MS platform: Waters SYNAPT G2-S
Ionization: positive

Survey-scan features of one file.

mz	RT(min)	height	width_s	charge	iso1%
240.227	3.58	4.4e2	6	-	-
237.053	3.58	8.2e2	6	-	-
265.045	3.58	8.0e2	24	-	-
236.991	3.58	7.1e2	13	-	-
949.271	3.59	6.4e2	3	-	-
114.891	3.59	3.9e2	6	-	-
107.014	3.62	3.8e2	7	-	-
253.028	3.62	8.9e2	12	-	-
1095.303	3.62	6.4e2	4	-	-
947.275	3.62	4.7e2	2	-	-
141.034	3.64	6.6e2	14	-	-
538.152	3.64	6.4e2	20	-	-
1059.275	3.64	4.3e2	4	-	-
217.046	3.65	4.0e2	18	-	-
459.461	3.66	3.9e2	3	-	-
133.029	3.66	3.7e2	12	-	-
1131.287	3.67	7.4e2	9	-	-
710.192	3.67	5.2e2	3	-	-
763.205	3.67	4.3e2	4	-	-
1096.294	3.67	4.0e2	5	-	-
1128.277	3.68	6.1e2	3	-	-
324.959	3.68	4.6e2	4	-	-
411.104	3.68	4.4e2	3	-	-
362.362	3.69	3.7e2	2	-	-
1023.281	3.69	5.6e2	6	-	-
355.063	3.69	5.7e2	14	-	-
1129.275	3.69	5.3e2	3	-	-
163.039	3.69	3.7e2	11	-	-
411.101	3.70	8.2e2	4	-	-
1058.272	3.70	7.7e2	4	-	-
297.142	3.70	5.6e2	10	-	-
455.108	3.70	5.6e2	1	-	-
104.999	3.70	4.7e2	5	-	-
161.041	3.70	6.5e2	4	-	-
237.061	3.70	4.4e2	1	-	-
427.075	3.70	5.2e2	3	-	-
173.059	3.71	3.6e2	2	-	-
237.054	3.72	7.3e2	13	-	-
515.527	3.72	7.0e2	16	-	-
344.273	3.72	4.1e2	3	-	-
1132.293	3.72	7.0e2	5	-	-
230.101	3.72	4.6e2	14	-	-
133.029	3.74	5.4e2	5	-	-
1023.290	3.74	3.8e2	4	-	-
910.236	3.75	7.4e2	15	1	46
258.274	3.75	4.0e2	3	-	-
984.253	3.75	7.4e2	16	-	-
334.334	3.75	6.9e2	8	-	-
463.096	3.79	5.8e2	23	-	-
263.100	3.82	7.9e2	22	-	-
1131.273	3.82	5.1e2	7	-	-
836.219	3.86	7.2e2	24	-	-
240.262	3.86	5.9e2	7	-	-
459.466	3.86	6.6e2	5	-	-
240.264	3.86	6.3e2	16	-	-
129.035	3.86	5.8e2	12	-	-
950.266	3.87	3.7e2	9	-	-
336.092	3.87	8.7e2	2	-	-
115.019	3.87	7.1e2	4	-	-
71.048	3.87	4.4e2	4	-	-
107.015	3.87	4.3e2	1	-	-
279.131	3.87	4.1e2	3	-	-
62.989	3.87	3.7e2	1	-	-
113.003	3.87	4.8e2	12	-	-
985.255	3.88	3.7e2	7	-	-
1132.295	3.89	6.9e2	2	-	-
1131.303	3.89	5.7e2	2	-	-
242.279	3.89	5.1e2	14	-	-
112.894	3.89	3.8e2	13	-	-
163.039	3.90	4.4e2	6	-	-
537.158	3.91	7.0e2	3	-	-
250.074	3.91	6.6e2	3	-	-
103.019	3.91	6.2e2	3	-	-
411.102	3.91	5.9e2	8	-	-
349.106	3.91	5.2e2	5	-	-
92.999	3.91	6.4e2	3	-	-
910.245	3.91	4.0e2	3	-	-
141.034	3.92	8.6e2	2	-	-
265.045	3.92	8.4e2	20	-	-
361.087	3.92	7.5e2	4	-	-
455.110	3.92	6.2e2	6	-	-
1023.279	3.92	5.6e2	10	-	-
237.056	3.92	4.2e2	4	-	-
874.252	3.94	4.4e2	5	-	-
762.206	3.95	7.0e2	8	-	-
237.061	3.95	4.0e2	4	-	-
800.229	3.95	3.7e2	9	-	-
133.029	3.96	5.4e2	5	-	-
297.142	3.96	5.1e2	5	-	-
1059.273	3.96	4.2e2	5	-	-
909.247	4.03	6.1e2	5	-	-
129.034	4.05	5.5e2	2	-	-
762.213	4.05	4.1e2	3	-	-
1096.290	4.05	3.8e2	10	-	-
873.246	4.05	8.7e2	8	-	-
252.036	4.08	4.2e2	2	-	-
1170.313	4.09	6.0e2	13	1	93
983.242	4.10	6.4e2	3	-	-
1132.291	4.10	4.4e2	15	-	-
250.072	4.10	4.0e2	2	-	-
614.165	4.10	4.1e2	6	-	-
288.213	4.11	6.2e2	2	-	-
538.157	4.11	4.5e2	4	-	-
550.618	4.12	5.6e2	2	-	-
252.032	4.12	5.3e2	14	-	-
463.095	4.12	4.8e2	6	-	-
411.102	4.12	4.4e2	10	-	-
237.057	4.13	6.6e2	4	-	-
688.188	4.16	4.7e2	8	-	-
427.073	4.16	4.2e2	5	-	-
710.188	4.16	3.9e2	4	-	-
1096.299	4.16	7.9e2	9	-	-
253.027	4.16	6.5e2	23	-	-
948.279	4.16	4.7e2	3	-	-
355.063	4.16	4.6e2	2	-	-
1025.287	4.16	4.0e2	8	-	-
265.045	4.17	6.5e2	10	-	-
237.061	4.17	5.0e2	5	-	-
801.226	4.17	4.8e2	8	-	-
288.210	4.18	6.7e2	9	-	-
1131.302	4.18	4.8e2	3	-	-
1095.311	4.18	4.9e2	1	-	-
761.219	4.18	3.8e2	5	-	-
1097.302	4.18	8.3e2	7	-	-
1099.299	4.18	3.6e2	6	-	-
800.224	4.19	3.9e2	7	-	-
873.236	4.21	5.2e2	4	-	-
1169.303	4.22	4.6e2	3	-	-
762.210	4.24	5.7e2	6	-	-
951.263	4.24	4.5e2	13	-	-
876.246	4.26	6.2e2	19	-	-
762.202	4.26	8.3e2	13	-	-
115.019	4.26	6.0e2	23	-	-
1171.307	4.27	5.5e2	4	-	-
1172.313	4.27	7.1e2	5	-	-
1169.316	4.27	6.8e2	11	-	-
613.168	4.27	6.2e2	9	-	-
250.073	4.27	4.5e2	3	-	-
252.030	4.27	4.0e2	3	-	-
1025.273	4.27	3.6e2	1	-	-
515.527	4.27	7.0e2	13	-	-
92.999	4.27	6.5e2	7	-	-
1058.269	4.27	5.4e2	19	-	-
252.032	4.27	4.7e2	9	-	-
71.048	4.27	4.1e2	8	-	-
132.017	4.27	3.7e2	1	-	-
237.020	4.28	6.2e2	15	-	-
113.003	4.28	5.3e2	5	-	-
687.177	4.28	4.0e2	2	-	-
237.054	4.29	7.6e2	8	-	-
1173.319	4.29	3.8e2	4	-	-
688.178	4.32	6.1e2	2	-	-
688.191	4.32	4.6e2	4	-	-
1130.297	4.33	7.7e2	7	-	-
250.075	4.33	4.0e2	6	-	-
1057.273	4.34	7.9e2	11	-	-
1099.297	4.34	4.2e2	14	-	-
950.263	4.34	8.2e2	13	-	-
1171.317	4.34	7.7e2	9	-	-
258.274	4.35	4.8e2	3	-	-
103.019	4.35	4.6e2	10	-	-
911.233	4.35	4.0e2	3	-	-
427.074	4.35	3.8e2	3	-	-
313.031	4.35	3.7e2	6	-	-
1055.261	4.36	7.1e2	5	-	-
1054.289	4.38	4.8e2	3	-	-
801.219	4.38	3.9e2	3	-	-
800.232	4.38	7.2e2	5	-	-
346.174	4.39	7.0e2	11	-	-
835.228	4.39	8.7e2	3	-	-
688.188	4.39	4.3e2	4	-	-
836.219	4.40	6.3e2	6	-	-
1025.280	4.40	5.1e2	15	1	47
1170.306	4.40	4.4e2	2	-	-
799.230	4.40	9.1e2	20	-	-
801.230	4.40	6.5e2	9	-	-
463.096	4.40	6.2e2	4	-	-
161.041	4.41	7.6e2	4	-	-
71.049	4.41	5.2e2	2	-	-
113.004	4.41	5.0e2	3	-	-
242.280	4.41	4.8e2	2	-	-
1131.299	4.41	4.6e2	3	-	-
762.195	4.41	5.6e2	2	-	-
1172.316	4.41	5.1e2	11	-	-
361.084	4.41	4.1e2	1	-	-
191.071	4.43	8.3e2	5	-	-
951.259	4.43	6.4e2	2	-	-
710.191	4.43	5.0e2	13	-	-
515.528	4.44	6.8e2	7	-	-
538.151	4.44	6.6e2	15	-	-
910.236	4.44	6.4e2	3	-	-
1128.281	4.44	6.6e2	4	-	-
613.175	4.44	5.6e2	6	-	-
161.047	4.44	4.9e2	4	-	-
98.974	4.44	4.7e2	11	-	-
1021.294	4.44	5.9e2	6	-	-
447.125	4.48	5.7e2	5	-	-
104.999	4.48	4.9e2	6	-	-
984.257	4.51	6.2e2	22	-	-
1058.279	4.51	6.0e2	8	-	-
237.060	4.51	4.2e2	4	-	-
1131.290	4.51	9.1e2	1	-	-
107.015	4.52	4.1e2	7	-	-
1056.262	4.53	7.3e2	2	-	-
236.991	4.53	4.0e2	20	-	-
613.173	4.55	6.7e2	3	-	-
613.167	4.56	6.8e2	14	-	-
279.132	4.56	3.8e2	2	-	-
152.115	4.56	3.6e2	4	-	-
447.122	4.56	5.8e2	11	-	-
1025.293	4.56	4.8e2	1	1	63
487.496	4.56	4.0e2	12	-	-
1096.283	4.56	3.9e2	3	-	-
129.034	4.57	6.1e2	20	-	-
1099.291	4.57	5.5e2	3	-	-
951.265	4.57	4.1e2	8	-	-
285.328	4.57	3.7e2	2	-	-
1169.314	4.57	8.0e2	4	-	-
230.101	4.57	5.1e2	6	-	-
877.247	4.57	3.9e2	4	-	-
1129.277	4.57	3.7e2	5	-	-
1098.313	4.57	5.0e2	3	-	-
762.190	4.57	4.0e2	3	-	-
1173.316	4.57	3.7e2	6	-	-
1095.307	4.58	7.4e2	5	-	-
1024.281	4.60	8.0e2	18	-	-
751.218	4.60	4.0e2	5	-	-
1172.320	4.61	6.3e2	1	-	-
1128.291	4.61	8.8e2	8	-	-
1058.265	4.61	5.5e2	1	-	-
242.279	4.61	4.2e2	11	-	-
1058.274	4.63	5.5e2	10	-	-
308.986	4.63	5.0e2	5	-	-
337.089	4.63	3.9e2	5	-	-
835.228	4.63	8.5e2	4	1	62
349.106	4.63	4.2e2	9	-	-
313.033	4.63	3.9e2	5	-	-
1170.316	4.64	8.3e2	14	1	81
487.500	4.64	4.1e2	9	-	-
984.250	4.64	6.3e2	5	-	-
538.155	4.64	5.9e2	7	-	-
1023.293	4.64	5.9e2	7	-	-
103.019	4.64	5.2e2	4	-	-
279.131	4.64	3.8e2	9	-	-
1096.310	4.68	8.3e2	4	-	-
799.227	4.68	7.4e2	5	-	-
800.236	4.68	7.3e2	6	-	-
240.228	4.68	3.8e2	9	-	-
355.063	4.70	4.4e2	12	-	-
163.039	4.72	5.4e2	8	-	-
1131.291	4.72	8.2e2	8	-	-
1097.312	4.72	5.7e2	4	-	-
1128.298	4.73	4.8e2	4	-	-
71.048	4.73	4.5e2	4	-	-
281.045	4.73	4.0e2	6	-	-
802.232	4.73	3.9e2	8	-	-
455.107	4.74	4.5e2	7	-	-
92.999	4.77	8.3e2	5	-	-
252.031	4.77	5.9e2	9	-	-
253.027	4.77	4.9e2	8	-	-
182.186	4.77	4.2e2	9	-	-
836.226	4.77	3.9e2	8	-	-
877.239	4.77	3.7e2	2	-	-
336.092	4.78	6.5e2	5	-	-
334.334	4.78	5.9e2	1	-	-
240.262	4.78	4.6e2	4	-	-
487.495	4.78	4.4e2	24	-	-
909.246	4.78	8.4e2	3	-	-
876.247	4.78	6.3e2	14	-	-
761.212	4.78	7.7e2	2	-	-
1098.312	4.78	4.4e2	2	-	-
515.526	4.79	7.2e2	4	-	-
1172.317	4.80	4.1e2	6	-	-
951.258	4.81	4.1e2	6	1	41
613.169	4.84	5.8e2	18	-	-
984.258	4.85	6.6e2	4	-	-
258.274	4.85	5.8e2	3	-	-
1098.298	4.85	6.8e2	12	-	-
1057.281	4.85	6.5e2	4	-	-
1024.289	4.85	6.1e2	2	-	-
836.217	4.85	5.4e2	11	-	-
909.250	4.85	4.4e2	1	-	-
800.229	4.86	6.9e2	12	-	-
411.102	4.86	5.4e2	16	-	-
1099.287	4.86	3.9e2	3	-	-
799.237	4.86	7.7e2	3	-	-
455.107	4.86	4.3e2	8	-	-
279.130	4.86	4.0e2	1	-	-
1057.272	4.86	9.1e2	31	-	-
761.213	4.86	4.7e2	6	-	-
1173.308	4.86	3.9e2	16	-	-
688.194	4.86	3.7e2	5	-	-
983.254	4.87	8.1e2	9	-	-
762.204	4.87	5.9e2	6	1	49
242.278	4.87	4.9e2	4	-	-
515.529	4.89	7.1e2	2	-	-
982.241	4.89	6.1e2	2	-	-
983.261	4.89	6.6e2	5	-	-
191.071	4.90	8.6e2	2	-	-
427.076	4.90	4.2e2	4	-	-
81.069	4.90	4.2e2	4	-	-
1128.298	4.93	6.2e2	5	-	-
1099.298	4.93	5.5e2	5	-	-
1172.318	4.93	5.5e2	7	-	-
910.243	4.93	4.4e2	8	-	-
801.229	4.94	6.5e2	11	1	56
688.185	4.96	5.3e2	6	-	-
762.204	4.96	7.2e2	7	-	-
1025.281	4.96	5.1e2	10	-	-
1131.287	4.96	7.4e2	8	-	-
237.051	4.97	5.7e2	6	-	-
447.122	4.98	6.0e2	9	-	-
237.060	4.98	5.6e2	4	-	-
182.186	4.98	5.2e2	5	-	-
911.242	4.98	4.8e2	2	-	-
1130.302	4.98	4.6e2	4	-	-
250.073	5.01	6.8e2	15	-	-
1129.292	5.02	8.8e2	17	-	-
1128.289	5.03	7.5e2	11	-	-
308.986	5.03	4.2e2	9	-	-
1171.333	5.03	3.8e2	3	-	-
550.615	5.03	4.8e2	11	-	-
355.062	5.03	3.9e2	20	-	-
129.034	5.04	6.2e2	6	-	-
221.017	5.04	4.0e2	9	-	-
1058.276	5.04	4.4e2	6	1	51
1171.298	5.04	4.5e2	2	-	-
909.224	5.06	4.8e2	2	-	-
240.264	5.06	6.7e2	29	-	-
874.236	5.06	6.3e2	1	-	-
141.034	5.07	7.3e2	18	-	-
237.058	5.07	6.7e2	3	-	-
612.175	5.07	7.9e2	2	-	-
217.046	5.07	4.1e2	10	-	-
107.014	5.07	3.9e2	4	-	-
263.099	5.07	5.2e2	5	-	-
1096.284	5.07	4.7e2	2	-	-
1170.318	5.08	7.1e2	10	1	99
951.264	5.08	5.0e2	4	1	34
459.470	5.08	4.4e2	3	-	-
1130.297	5.08	8.6e2	2	-	-
1025.271	5.08	4.9e2	3	-	-
1098.300	5.09	7.5e2	7	-	-
346.174	5.09	6.8e2	2	-	-
515.527	5.09	8.2e2	17	-	-
1057.283	5.09	6.0e2	2	-	-
487.497	5.09	4.6e2	8	-	-
1129.283	5.10	8.3e2	2	-	-
1095.288	5.10	5.9e2	3	-	-
1058.261	5.10	4.3e2	3	-	-
236.990	5.11	5.9e2	7	-	-
281.042	5.11	3.7e2	2	-	-
949.274	5.12	8.0e2	3	1	67
1099.296	5.13	4.7e2	1	1	46
411.102	5.13	7.4e2	4	1	22
836.218	5.14	6.2e2	9	-	-
1171.307	5.14	5.5e2	4	1	96
455.108	5.14	4.7e2	15	-	-
1132.290	5.14	4.1e2	10	-	-
876.246	5.21	6.2e2	13	-	-
611.179	5.21	4.4e2	6	-	-
1130.303	5.21	6.3e2	3	-	-
1057.283	5.21	4.2e2	7	-	-
612.174	5.21	8.3e2	4	-	-
133.029	5.21	5.0e2	4	-	-
336.092	5.23	6.1e2	11	-	-
1169.308	5.24	5.9e2	3	-	-
447.122	5.24	4.1e2	10	-	-
877.244	5.24	4.2e2	6	-	-
236.993	5.24	3.8e2	2	-	-
984.255	5.24	5.2e2	8	-	-
950.263	5.25	7.2e2	11	-	-
1095.289	5.25	6.1e2	2	-	-
1022.269	5.25	5.9e2	1	-	-
1172.313	5.25	5.0e2	5	-	-
801.228	5.25	4.8e2	2	-	-
1025.274	5.25	3.8e2	2	1	68
1098.305	5.25	4.8e2	2	-	-
253.028	5.25	4.4e2	2	-	-
113.004	5.26	4.4e2	2	-	-
1025.286	5.26	4.1e2	3	1	63
907.226	5.26	8.5e2	1	-	-
1131.304	5.26	3.8e2	2	-	-
349.109	5.26	3.7e2	2	-	-
1128.290	5.27	7.5e2	9	-	-
1172.324	5.27	4.9e2	3	-	-
250.074	5.27	6.5e2	12	-	-
688.177	5.29	3.9e2	2	-	-
1023.292	5.30	6.1e2	3	-	-
1025.275	5.30	4.6e2	3	-	-
1170.313	5.30	5.8e2	6	-	-
550.614	5.31	5.5e2	5	-	-
242.277	5.31	5.0e2	2	-	-
237.059	5.32	8.1e2	1	-	-
103.019	5.32	4.9e2	1	-	-
1171.302	5.32	4.2e2	2	-	-
762.199	5.32	6.2e2	4	-	-
951.261	5.32	4.3e2	6	1	73
799.234	5.33	7.1e2	6	-	-
297.140	5.33	3.8e2	1	-	-
